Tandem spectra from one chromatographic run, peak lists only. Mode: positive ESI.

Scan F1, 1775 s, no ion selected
{481.90, 100}; {539.40, 100}
{592.50, 100}; {593.00, 100}
{594.20, 100}; {603.90, 100}
{605.80, 100}; {691.30, 100}

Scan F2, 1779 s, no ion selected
{567.00, 100}; {467.90, 50}
{552.30, 50}; {592.70, 50}
{592.90, 50}; {678.40, 50}
{705.30, 50}; {823.40, 50}

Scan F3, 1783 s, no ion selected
{592.60, 100}; {575.30, 67}
{592.90, 67}; {537.50, 33}
{537.80, 33}; {579.90, 33}
{604.60, 33}; {605.20, 33}
{606.00, 33}; {647.00, 33}
{726.60, 33}; {894.30, 33}

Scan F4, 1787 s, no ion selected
{552.60, 100}; {829.80, 100}
{429.40, 50}; {437.80, 50}
{529.40, 50}; {574.60, 50}
{592.80, 50}; {593.70, 50}
{593.90, 50}; {604.70, 50}
{691.30, 50}; {704.50, 50}
{902.80, 50}

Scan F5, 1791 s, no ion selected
{552.80, 100}; {706.40, 100}
{480.10, 50}; {524.70, 50}
{552.50, 50}; {553.50, 50}
{554.60, 50}; {574.40, 50}
{580.00, 50}; {592.25, 50}
{592.60, 50}; {592.90, 50}
{593.30, 50}; {594.00, 50}
{602.80, 50}; {608.40, 50}
{693.90, 50}; {720.20, 50}
{721.20, 50}; {722.70, 50}
{768.10, 50}

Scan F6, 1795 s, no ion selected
{593.14, 100}; {592.40, 67}
{435.30, 33}; {538.70, 33}
{553.00, 33}; {565.00, 33}
{586.70, 33}; {593.50, 33}
{604.70, 33}; {643.30, 33}
{646.40, 33}; {693.20, 33}
{742.40, 33}; {782.10, 33}

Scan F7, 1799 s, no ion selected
{592.73, 100}; {593.60, 100}
{493.50, 50}; {521.40, 50}
{538.30, 50}; {552.40, 50}
{579.10, 50}; {591.40, 50}
{604.60, 50}; {604.85, 50}
{606.80, 50}; {618.50, 50}
{730.60, 50}

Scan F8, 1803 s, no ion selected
{538.90, 100}; {592.85, 100}
{635.70, 100}; {457.00, 50}
{552.40, 50}; {574.60, 50}
{579.00, 50}; {592.30, 50}
{604.50, 50}; {604.70, 50}
{607.90, 50}; {692.60, 50}
{748.70, 50}

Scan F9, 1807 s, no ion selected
{692.20, 100}; {433.20, 50}
{446.80, 50}; {471.90, 50}
{537.70, 50}; {538.00, 50}
{591.70, 50}; {592.50, 50}
{592.90, 50}; {604.40, 50}
{668.10, 50}; {671.30, 50}
{673.50, 50}; {679.60, 50}
{686.70, 50}; {727.40, 50}
{730.40, 50}; {744.30, 50}
{915.80, 50}

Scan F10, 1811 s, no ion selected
{593.60, 100}; {538.70, 50}
{574.80, 50}; {579.10, 50}
{581.00, 50}; {592.30, 50}
{592.80, 50}; {593.20, 50}
{604.40, 50}; {604.70, 50}
{662.90, 50}; {669.60, 50}
{673.00, 50}; {686.90, 50}
{688.10, 50}; {691.80, 50}
{1107.00, 50}

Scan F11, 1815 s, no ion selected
{592.60, 100}; {592.80, 67}
{593.10, 67}; {606.90, 67}
{634.60, 67}; {877.30, 67}
{491.70, 33}; {519.30, 33}
{551.80, 33}; {573.70, 33}
{604.60, 33}; {605.40, 33}
{659.60, 33}; {679.10, 33}
{683.50, 33}; {739.40, 33}

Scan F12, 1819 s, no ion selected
{592.56, 100}; {421.60, 33}
{574.90, 33}; {577.60, 33}
{579.10, 33}; {593.60, 33}
{594.50, 33}; {604.50, 33}
{604.80, 33}; {605.50, 33}
{612.50, 33}; {654.40, 33}
{691.50, 33}; {693.20, 33}
{704.50, 33}; {707.20, 33}
{791.20, 33}; {824.70, 33}

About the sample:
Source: Mus musculus
Instrument: ABI Sciex 4000 QTrap
Study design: Lipidomics of fibroblasts defective in peroxisome division factors (DLP1, NME3, Pex11β) compared with controls. Mouse embryonic fibroblasts from Drp1- and Pex11β-knockout mice are compared with wild type. Phospholipid composition was measured by targeted LC-MS/MS.
Material: cultured mouse embryonic fibroblasts
Method: reversed phase, PC detection
This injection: chromatography: Reversed phase; Aquity BEH C18 (150 × 1.0 mm, 1.7 μm)
Study: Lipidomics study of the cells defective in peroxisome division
